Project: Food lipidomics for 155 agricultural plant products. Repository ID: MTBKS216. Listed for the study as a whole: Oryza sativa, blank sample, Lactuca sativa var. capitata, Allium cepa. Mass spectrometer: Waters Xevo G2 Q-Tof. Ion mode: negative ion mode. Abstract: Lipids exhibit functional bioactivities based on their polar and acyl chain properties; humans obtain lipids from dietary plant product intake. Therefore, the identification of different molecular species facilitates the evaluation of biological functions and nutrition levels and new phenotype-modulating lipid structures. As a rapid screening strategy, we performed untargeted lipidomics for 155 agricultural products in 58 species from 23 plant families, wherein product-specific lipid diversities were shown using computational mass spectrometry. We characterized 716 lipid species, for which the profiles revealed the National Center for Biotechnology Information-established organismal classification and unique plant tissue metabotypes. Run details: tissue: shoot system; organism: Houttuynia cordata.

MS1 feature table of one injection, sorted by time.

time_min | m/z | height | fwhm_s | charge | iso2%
7.50 | 695.464 | 6.5e2 | 3 | - | -
7.50 | 963.786 | 4.3e2 | 2 | - | -
7.50 | 1311.043 | 3.3e2 | 4 | - | -
7.51 | 682.632 | 7.1e2 | 1 | - | -
7.51 | 917.762 | 4.8e2 | 11 | - | -
7.51 | 992.865 | 1.7e2 | 2 | - | -
7.51 | 1323.060 | 8.7e2 | 5 | 1 | -
7.51 | 195.810 | 6.2e2 | 6 | - | -
7.51 | 891.753 | 4.4e2 | 2 | - | -
7.51 | 960.757 | 3.6e2 | 3 | - | -
7.52 | 728.663 | 6.9e2 | 5 | - | -
7.52 | 696.642 | 5.3e2 | 2 | - | -
7.52 | 559.472 | 4.7e2 | 3 | - | -
7.52 | 693.455 | 3.4e2 | 6 | - | -
7.52 | 931.760 | 3.1e2 | 2 | - | -
7.52 | 958.756 | 6.3e2 | 2 | - | -
7.52 | 669.451 | 5.4e2 | 6 | - | -
7.52 | 434.374 | 4.5e2 | 4 | - | -
7.52 | 336.300 | 3.2e2 | 2 | - | -
7.52 | 874.751 | 3.1e2 | 2 | - | -
7.52 | 950.813 | 3.0e2 | 3 | - | -
7.52 | 110.036 | 1.7e2 | 2 | - | -
7.53 | 840.750 | 7.3e2 | 4 | - | -
7.53 | 219.842 | 7.0e2 | 2 | - | -
7.53 | 975.809 | 5.8e2 | 4 | - | -
7.53 | 990.811 | 4.6e2 | 4 | - | -
7.53 | 975.825 | 8.7e2 | 3 | - | -
7.53 | 957.755 | 8.4e2 | 3 | - | -
7.53 | 299.199 | 6.6e2 | 2 | - | -
7.53 | 133.013 | 5.7e2 | 4 | - | -
7.53 | 111.008 | 3.0e2 | 3 | - | -
7.53 | 101.933 | 2.7e2 | 3 | - | -
7.53 | 1299.043 | 2.4e2 | 3 | - | -
7.53 | 180.862 | 2.1e2 | 3 | - | -
7.54 | 299.205 | 8.2e2 | 2 | - | -
7.54 | 320.720 | 7.0e2 | 2 | - | -
7.54 | 825.713 | 6.7e2 | 2 | - | -
7.54 | 963.804 | 3.8e2 | 3 | - | -
7.54 | 912.792 | 3.3e2 | 1 | - | -
7.54 | 1091.883 | 2.6e2 | 2 | - | -
7.54 | 121.038 | 2.5e2 | 2 | - | -
7.54 | 922.787 | 2.4e2 | 2 | - | -
7.54 | 107.026 | 2.2e2 | 2 | - | -
7.54 | 195.811 | 7.2e2 | 1 | - | -
7.54 | 943.766 | 6.2e2 | 2 | - | -
7.54 | 751.695 | 4.8e2 | 3 | - | -
7.54 | 779.731 | 5.6e2 | 1 | - | -
7.54 | 1350.073 | 5.0e2 | 1 | - | -
7.54 | 1011.810 | 3.8e2 | 4 | - | -
7.54 | 671.592 | 1.9e2 | 2 | - | -
7.55 | 124.052 | 3.4e2 | 2 | - | -
7.55 | 826.725 | 8.3e2 | 3 | - | -
7.55 | 839.727 | 6.3e2 | 3 | - | -
7.55 | 977.825 | 5.0e2 | 5 | - | -
7.55 | 199.803 | 3.7e2 | 2 | - | -
7.55 | 697.638 | 3.4e2 | 2 | - | -
7.55 | 1033.849 | 2.4e2 | 1 | - | -
7.55 | 349.310 | 2.0e2 | 2 | - | -
7.55 | 134.892 | 1.5e2 | 2 | - | -
7.56 | 587.468 | 4.4e2 | 3 | - | -
7.56 | 785.728 | 3.3e2 | 3 | - | -
7.56 | 668.606 | 2.8e2 | 2 | - | -
7.56 | 1327.033 | 2.5e2 | 1 | - | -
7.56 | 889.655 | 2.2e2 | 2 | - | -
7.56 | 741.670 | 5.5e2 | 3 | - | -
7.56 | 991.823 | 4.4e2 | 2 | - | -
7.56 | 363.319 | 3.6e2 | 2 | - | -
7.56 | 913.808 | 1.6e2 | 3 | - | -
7.57 | 793.739 | 4.0e2 | 5 | - | -
7.57 | 191.021 | 8.4e2 | 3 | - | -
7.57 | 434.370 | 5.5e2 | 3 | - | -
7.57 | 672.460 | 3.4e2 | 3 | - | -
7.57 | 850.708 | 3.0e2 | 2 | - | -
7.57 | 111.009 | 2.8e2 | 2 | - | -
7.57 | 989.800 | 5.1e2 | 4 | - | -
7.57 | 539.445 | 4.9e2 | 2 | - | -
7.57 | 379.312 | 3.4e2 | 2 | - | -
7.57 | 873.751 | 1.6e2 | 3 | - | -
7.58 | 434.375 | 6.5e2 | 2 | - | -
7.58 | 783.714 | 6.1e2 | 1 | - | -
7.58 | 1091.856 | 3.3e2 | 3 | - | -
7.58 | 931.793 | 2.9e2 | 2 | - | -
7.58 | 430.629 | 2.5e2 | 3 | - | -
7.58 | 559.460 | 4.9e2 | 1 | - | -
7.59 | 853.760 | 5.9e2 | 2 | - | -
7.59 | 903.775 | 3.7e2 | 2 | - | -
7.60 | 977.843 | 5.2e2 | 5 | - | -
7.60 | 1031.831 | 4.3e2 | 4 | - | -
7.60 | 1297.026 | 4.0e2 | 2 | - | -
7.60 | 101.934 | 3.2e2 | 1 | - | -
7.60 | 807.652 | 2.6e2 | 3 | - | -
7.60 | 407.341 | 1.9e2 | 3 | - | -
7.60 | 747.598 | 1.5e2 | 2 | - | -
7.60 | 587.461 | 5.1e2 | 2 | - | -
7.60 | 539.457 | 4.2e2 | 2 | - | -
7.60 | 1323.067 | 4.0e2 | 3 | - | -
7.60 | 680.632 | 4.0e2 | 2 | - | -
7.61 | 142.883 | 5.4e2 | 6 | - | -
7.61 | 709.611 | 3.9e2 | 3 | - | -
7.61 | 912.829 | 3.0e2 | 3 | - | -
7.61 | 1297.048 | 3.7e2 | 2 | - | -
7.61 | 889.651 | 3.4e2 | 2 | - | -
7.61 | 1102.880 | 3.3e2 | 3 | - | -
7.61 | 1524.154 | 2.7e2 | 2 | - | -
7.61 | 1169.910 | 2.6e2 | 3 | - | -
7.61 | 742.645 | 2.3e2 | 3 | - | -
7.61 | 560.478 | 2.1e2 | 3 | - | -
7.62 | 195.808 | 9.2e2 | 2 | - | -
7.62 | 671.463 | 9.1e2 | 4 | 1 | -
7.62 | 1311.041 | 4.9e2 | 4 | - | -
7.62 | 1009.829 | 4.1e2 | 4 | - | -
7.62 | 978.855 | 5.4e2 | 2 | - | -
7.62 | 788.645 | 2.6e2 | 3 | - | -
7.62 | 681.623 | 2.0e2 | 3 | - | -
7.62 | 963.795 | 1.8e2 | 2 | - | -
7.62 | 825.715 | 7.6e2 | 2 | - | -
7.62 | 434.369 | 7.0e2 | 3 | - | -
7.62 | 697.481 | 3.9e2 | 1 | - | -
7.62 | 585.488 | 3.3e2 | 2 | - | -
7.62 | 912.812 | 3.2e2 | 3 | - | -
7.62 | 740.623 | 2.0e2 | 2 | - | -
7.63 | 779.719 | 5.6e2 | 4 | - | -
7.63 | 299.201 | 8.2e2 | 5 | - | -
7.63 | 392.330 | 7.6e2 | 3 | - | -
7.63 | 195.816 | 4.6e2 | 2 | - | -
7.63 | 1012.800 | 3.6e2 | 2 | - | -
7.63 | 981.811 | 2.8e2 | 3 | - | -
7.63 | 1073.899 | 2.4e2 | 2 | - | -
7.64 | 975.823 | 7.4e2 | 3 | 1 | -
7.64 | 1311.024 | 6.3e2 | 3 | - | -
7.64 | 853.774 | 5.8e2 | 2 | 1 | -
7.64 | 991.808 | 5.3e2 | 1 | - | -
7.64 | 320.717 | 3.5e2 | 5 | - | -
7.64 | 115.008 | 1.6e2 | 2 | - | -
7.64 | 197.808 | 7.6e2 | 13 | - | -
7.64 | 723.668 | 7.2e2 | 5 | 1 | -
7.64 | 199.806 | 5.0e2 | 6 | - | -
7.64 | 1300.029 | 2.7e2 | 2 | - | -
7.64 | 950.793 | 2.3e2 | 2 | - | -
7.64 | 1010.807 | 2.2e2 | 2 | - | -
7.64 | 1526.147 | 1.8e2 | 5 | - | -
7.64 | 936.779 | 1.5e2 | 3 | - | -
7.64 | 926.827 | 4.9e2 | 2 | - | -
7.64 | 961.796 | 4.6e2 | 3 | - | -
7.64 | 780.731 | 4.4e2 | 2 | - | -
7.64 | 769.641 | 2.2e2 | 2 | - | -
7.65 | 931.777 | 5.6e2 | 2 | - | -
7.65 | 839.761 | 5.4e2 | 2 | - | -
7.65 | 755.685 | 5.1e2 | 2 | - | -
7.65 | 898.803 | 5.1e2 | 2 | - | -
7.65 | 597.527 | 4.8e2 | 2 | - | -
7.65 | 973.820 | 4.4e2 | 3 | - | -
7.65 | 1074.853 | 3.4e2 | 3 | - | -
7.65 | 1055.816 | 1.9e2 | 2 | - | -
7.65 | 889.732 | 1.8e2 | 2 | - | -
7.65 | 797.724 | 5.3e2 | 1 | - | -
7.65 | 765.603 | 4.4e2 | 3 | - | -
7.65 | 133.013 | 4.3e2 | 2 | - | -
7.65 | 815.662 | 4.2e2 | 2 | - | -
7.65 | 1073.923 | 3.6e2 | 5 | - | -
7.65 | 991.827 | 3.5e2 | 3 | - | -
7.65 | 964.810 | 2.7e2 | 2 | - | -
7.66 | 1087.876 | 6.6e2 | 3 | 1 | -
7.66 | 788.632 | 4.5e2 | 3 | - | -
7.66 | 320.721 | 4.2e2 | 2 | - | -
7.66 | 187.941 | 1.8e2 | 3 | - | -
7.66 | 669.453 | 5.7e2 | 7 | - | -
7.66 | 974.831 | 4.6e2 | 1 | - | -
7.66 | 673.486 | 3.9e2 | 3 | - | -
7.66 | 123.058 | 3.0e2 | 8 | - | -
7.66 | 973.840 | 3.0e2 | 2 | - | -
7.66 | 1073.851 | 2.9e2 | 1 | - | -
7.66 | 825.683 | 1.6e2 | 2 | - | -
7.67 | 123.054 | 4.1e2 | 3 | - | -
7.67 | 1524.138 | 2.9e2 | 4 | - | -
7.67 | 755.625 | 2.1e2 | 2 | - | -
7.67 | 1104.898 | 1.8e2 | 2 | - | -
7.67 | 811.690 | 4.4e2 | 4 | - | -
7.67 | 587.485 | 3.7e2 | 1 | - | -
7.67 | 1300.065 | 2.6e2 | 5 | - | -
7.67 | 195.814 | 6.4e2 | 2 | - | -
7.67 | 797.735 | 4.1e2 | 3 | - | -
7.67 | 101.936 | 2.4e2 | 2 | - | -
7.67 | 127.051 | 1.9e2 | 2 | - | -
7.68 | 1270.029 | 5.4e2 | 2 | - | -
7.68 | 964.793 | 4.1e2 | 1 | - | -
7.68 | 1397.091 | 3.2e2 | 2 | - | -
7.68 | 221.844 | 3.1e2 | 4 | - | -
7.68 | 392.319 | 2.3e2 | 2 | - | -
7.68 | 157.931 | 1.8e2 | 3 | - | -
7.68 | 1019.848 | 5.9e2 | 2 | - | -
7.68 | 1270.010 | 5.7e2 | 2 | - | -
7.68 | 1269.001 | 4.3e2 | 4 | - | -
7.68 | 672.469 | 1.6e2 | 2 | - | -
7.69 | 839.742 | 6.3e2 | 1 | - | -
7.69 | 976.804 | 2.9e2 | 2 | - | -
7.69 | 700.490 | 2.1e2 | 2 | - | -
7.69 | 625.555 | 6.2e2 | 4 | - | -
7.69 | 1115.914 | 3.6e2 | 2 | - | -
7.69 | 812.686 | 2.0e2 | 2 | - | -
7.69 | 1117.913 | 1.5e2 | 2 | - | -
7.70 | 1525.148 | 6.0e2 | 2 | - | -
7.70 | 133.014 | 5.5e2 | 4 | - | -
7.70 | 746.613 | 5.4e2 | 4 | - | -
7.70 | 111.008 | 3.7e2 | 3 | - | -
7.70 | 798.739 | 2.5e2 | 2 | - | -
7.70 | 897.790 | 5.8e2 | 2 | 1 | -
7.70 | 815.674 | 3.8e2 | 2 | - | -
7.70 | 1326.075 | 5.7e2 | 4 | - | -
7.70 | 434.367 | 5.5e2 | 2 | - | -
7.70 | 696.466 | 3.4e2 | 2 | - | -
7.70 | 819.534 | 2.6e2 | 4 | - | -
7.71 | 756.694 | 4.5e2 | 3 | - | -
7.71 | 219.846 | 4.4e2 | 3 | - | -
7.71 | 1020.868 | 5.5e2 | 4 | - | -
7.71 | 960.786 | 2.8e2 | 2 | - | -
7.71 | 939.798 | 2.7e2 | 2 | - | -
7.71 | 1324.067 | 2.5e2 | 2 | - | -
7.72 | 1325.064 | 7.8e2 | 2 | - | -
7.72 | 667.603 | 6.4e2 | 2 | - | -
7.72 | 322.714 | 4.4e2 | 3 | - | -
7.72 | 684.640 | 2.6e2 | 6 | - | -
7.72 | 1327.081 | 2.2e2 | 1 | - | -
7.72 | 808.764 | 3.8e2 | 2 | - | -
7.72 | 320.715 | 3.1e2 | 2 | - | -
7.72 | 975.807 | 2.0e2 | 2 | - | -
7.73 | 683.617 | 3.5e2 | 2 | - | -
7.73 | 1019.863 | 3.3e2 | 2 | - | -
7.73 | 670.451 | 2.4e2 | 5 | - | -
7.73 | 1311.049 | 2.1e2 | 1 | - | -
7.73 | 808.746 | 4.2e2 | 2 | - | -
7.73 | 693.449 | 2.0e2 | 2 | - | -
7.73 | 918.770 | 3.9e2 | 3 | - | -
7.73 | 748.624 | 1.7e2 | 1 | - | -
7.74 | 1061.854 | 7.7e2 | 2 | - | -
7.74 | 695.460 | 3.5e2 | 1 | - | -
7.74 | 407.346 | 3.0e2 | 2 | - | -
7.74 | 559.478 | 2.7e2 | 2 | - | -
7.74 | 671.466 | 5.8e2 | 5 | - | -
7.74 | 684.633 | 4.5e2 | 2 | - | -
7.74 | 724.664 | 4.2e2 | 1 | - | -
7.74 | 187.941 | 2.3e2 | 2 | - | -
7.75 | 106.044 | 7.5e2 | 2 | - | -
7.75 | 963.793 | 4.3e2 | 3 | - | -
7.75 | 159.977 | 4.2e2 | 3 | - | -
7.75 | 755.701 | 3.6e2 | 2 | - | -
7.75 | 1270.006 | 2.3e2 | 2 | - | -
7.75 | 182.837 | 2.2e2 | 4 | - | -
7.75 | 807.771 | 6.5e2 | 1 | - | -
7.75 | 799.641 | 4.6e2 | 3 | - | -
7.75 | 988.792 | 3.2e2 | 2 | - | -
7.75 | 322.720 | 2.6e2 | 4 | - | -
7.75 | 101.934 | 2.6e2 | 2 | - | -
7.76 | 976.816 | 5.0e2 | 1 | - | -
7.76 | 753.662 | 4.3e2 | 2 | - | -
7.76 | 1101.859 | 3.4e2 | 3 | - | -
7.76 | 926.823 | 6.4e2 | 4 | - | -
7.76 | 1326.095 | 5.5e2 | 3 | - | -
7.76 | 142.884 | 5.4e2 | 7 | - | -
7.76 | 671.595 | 4.7e2 | 3 | - | -
7.76 | 199.804 | 4.0e2 | 3 | - | -
7.76 | 1525.162 | 4.0e2 | 2 | 1 | -
7.76 | 695.471 | 6.8e2 | 1 | - | -
7.76 | 116.929 | 5.2e2 | 1 | - | -
7.76 | 671.606 | 4.4e2 | 3 | - | -
7.76 | 124.054 | 2.6e2 | 7 | - | -
7.76 | 946.818 | 2.5e2 | 1 | - | -
7.76 | 1014.784 | 2.4e2 | 1 | - | -
7.77 | 461.394 | 3.0e2 | 2 | - | -
7.77 | 945.791 | 2.8e2 | 1 | - | -
7.77 | 672.484 | 2.6e2 | 2 | - | -
7.77 | 1073.873 | 2.3e2 | 2 | - | -
7.77 | 683.637 | 2.2e2 | 2 | - | -
7.77 | 697.477 | 3.4e2 | 2 | - | -
7.77 | 133.018 | 3.3e2 | 2 | - | -
7.77 | 531.513 | 1.9e2 | 2 | - | -
7.78 | 197.809 | 7.9e2 | 10 | - | -
7.78 | 434.377 | 6.4e2 | 4 | - | -
7.78 | 146.967 | 3.5e2 | 2 | - | -
7.78 | 821.704 | 1.6e2 | 2 | - | -
7.78 | 698.618 | 6.8e2 | 3 | - | -
7.78 | 106.042 | 5.3e2 | 2 | - | -
7.78 | 696.637 | 2.8e2 | 2 | - | -
7.78 | 144.882 | 7.0e2 | 12 | - | -
7.78 | 142.880 | 3.8e2 | 3 | - | -
7.78 | 1073.834 | 2.0e2 | 2 | - | -
7.78 | 587.469 | 1.8e2 | 2 | - | -
7.79 | 1352.066 | 2.4e2 | 2 | - | -
7.79 | 917.764 | 7.8e2 | 2 | - | -
7.79 | 187.942 | 5.1e2 | 2 | - | -
7.79 | 975.816 | 4.8e2 | 4 | - | -
7.80 | 191.024 | 5.8e2 | 1 | - | -
7.80 | 219.846 | 5.4e2 | 3 | - | -
7.80 | 221.842 | 4.1e2 | 1 | - | -
7.80 | 784.641 | 3.3e2 | 3 | - | -
7.80 | 963.802 | 4.6e2 | 3 | - | -
7.81 | 757.628 | 5.8e2 | 4 | - | -
7.81 | 918.763 | 5.4e2 | 6 | - | -
7.81 | 669.454 | 4.8e2 | 6 | - | -
7.81 | 946.798 | 3.4e2 | 3 | - | -
7.81 | 1352.088 | 3.1e2 | 4 | - | -
7.81 | 737.660 | 2.2e2 | 4 | - | -
7.81 | 668.618 | 1.9e2 | 8 | - | -
7.81 | 918.776 | 5.2e2 | 3 | - | -
7.81 | 693.449 | 3.6e2 | 2 | - | -
7.81 | 123.055 | 2.7e2 | 6 | - | -
7.81 | 300.207 | 2.1e2 | 6 | - | -
7.81 | 781.620 | 1.6e2 | 2 | - | -
7.82 | 395.313 | 1.9e2 | 5 | - | -
7.83 | 195.812 | 5.2e2 | 4 | - | -
7.83 | 784.659 | 4.0e2 | 4 | - | -
7.83 | 965.803 | 2.1e2 | 5 | - | -
7.83 | 162.895 | 1.7e2 | 3 | - | -
7.84 | 695.625 | 8.3e2 | 6 | - | -
7.84 | 133.014 | 7.5e2 | 4 | - | -
7.84 | 535.549 | 5.3e2 | 3 | - | -
7.84 | 767.676 | 4.7e2 | 5 | - | -
7.84 | 759.631 | 3.6e2 | 5 | - | -
7.84 | 756.693 | 3.2e2 | 4 | - | -
7.84 | 137.039 | 3.0e2 | 2 | - | -
7.84 | 1117.917 | 2.0e2 | 6 | - | -
7.84 | 960.819 | 1.6e2 | 2 | - | -
7.85 | 839.703 | 4.5e2 | 4 | - | -
7.85 | 363.323 | 2.8e2 | 4 | - | -
7.85 | 945.799 | 2.8e2 | 6 | - | -
7.85 | 958.792 | 2.4e2 | 4 | - | -
7.85 | 1338.979 | 2.1e2 | 4 | - | -
7.86 | 322.714 | 4.6e2 | 6 | - | -
7.86 | 837.696 | 2.0e2 | 3 | - | -
7.86 | 134.035 | 1.9e2 | 4 | - | -
7.86 | 855.781 | 1.8e2 | 5 | - | -
7.86 | 811.752 | 8.7e2 | 5 | - | -
7.86 | 766.670 | 5.3e2 | 7 | - | -
7.86 | 988.800 | 4.9e2 | 3 | - | -
7.86 | 901.775 | 3.8e2 | 5 | - | -
7.86 | 536.548 | 3.0e2 | 6 | - | -
7.86 | 696.645 | 2.5e2 | 3 | - | -
7.87 | 681.598 | 5.4e2 | 5 | - | -
7.87 | 1061.880 | 4.9e2 | 5 | - | -
7.87 | 963.814 | 3.5e2 | 5 | - | -
7.87 | 672.464 | 3.3e2 | 8 | - | -
7.87 | 893.766 | 2.5e2 | 5 | - | -
7.88 | 1101.899 | 6.8e2 | 5 | - | -
7.88 | 144.878 | 6.5e2 | 6 | - | -
7.88 | 1059.862 | 5.8e2 | 6 | 1 | -
7.88 | 1115.924 | 5.2e2 | 4 | - | -
7.88 | 221.844 | 3.3e2 | 5 | - | -
7.88 | 985.786 | 2.9e2 | 3 | - | -
7.88 | 1391.074 | 2.4e2 | 4 | - | -
7.89 | 1325.083 | 7.4e2 | 7 | 1 | -
7.89 | 195.815 | 5.6e2 | 7 | - | -
7.89 | 987.798 | 5.1e2 | 4 | - | -
7.89 | 1116.910 | 3.4e2 | 5 | - | -
7.89 | 1020.834 | 1.6e2 | 4 | - | -
7.90 | 780.743 | 2.8e2 | 4 | - | -
7.92 | 197.805 | 7.1e2 | 5 | - | -
7.92 | 791.680 | 4.7e2 | 4 | - | -
7.92 | 901.793 | 2.1e2 | 3 | - | -
7.92 | 1029.869 | 4.8e2 | 7 | 1 | -
7.92 | 1061.861 | 4.4e2 | 5 | - | -
7.92 | 695.465 | 4.0e2 | 2 | - | -
7.92 | 199.805 | 3.4e2 | 6 | - | -
7.92 | 1019.840 | 2.2e2 | 3 | - | -
7.92 | 197.810 | 7.6e2 | 7 | - | -
7.92 | 195.812 | 5.1e2 | 3 | - | -
7.92 | 124.054 | 2.9e2 | 4 | - | -
7.92 | 639.574 | 2.4e2 | 4 | - | -
7.92 | 162.840 | 2.2e2 | 3 | - | -
7.92 | 148.050 | 2.1e2 | 8 | - | -
7.93 | 755.689 | 6.3e2 | 4 | - | -
7.93 | 1116.933 | 3.2e2 | 3 | - | -
7.93 | 107.023 | 2.4e2 | 2 | - | -
7.93 | 344.191 | 1.6e2 | 2 | - | -
7.93 | 755.705 | 4.6e2 | 4 | - | -
7.93 | 1327.086 | 3.5e2 | 6 | - | -
7.94 | 915.748 | 7.4e2 | 5 | - | -
7.94 | 219.848 | 4.6e2 | 7 | - | -
7.94 | 1005.899 | 2.9e2 | 4 | - | -
7.94 | 1059.862 | 2.8e2 | 1 | - | -
7.94 | 111.007 | 2.5e2 | 10 | - | -
7.94 | 697.485 | 4.3e2 | 2 | - | -
7.95 | 1017.841 | 7.4e2 | 5 | - | -
7.95 | 940.836 | 6.0e2 | 2 | - | -
7.95 | 811.753 | 1.9e2 | 2 | - | -
7.95 | 142.881 | 5.7e2 | 2 | - | -
7.95 | 322.716 | 4.2e2 | 5 | - | -
7.95 | 1102.924 | 2.1e2 | 2 | - | -
7.95 | 667.590 | 2.4e2 | 3 | - | -
7.96 | 1018.834 | 7.3e2 | 3 | - | -
7.96 | 963.792 | 4.0e2 | 2 | - | -
7.96 | 559.472 | 3.1e2 | 1 | - | -
7.96 | 691.437 | 2.1e2 | 2 | - | -
7.96 | 135.045 | 1.6e2 | 2 | - | -
7.96 | 1019.857 | 3.8e2 | 2 | - | -
7.96 | 121.040 | 3.0e2 | 3 | - | -
7.96 | 1353.116 | 2.5e2 | 2 | - | -
7.96 | 1101.859 | 2.2e2 | 2 | - | -
7.96 | 973.801 | 1.7e2 | 3 | - | -
7.97 | 320.718 | 3.3e2 | 6 | - | -
7.97 | 971.786 | 3.1e2 | 3 | - | -
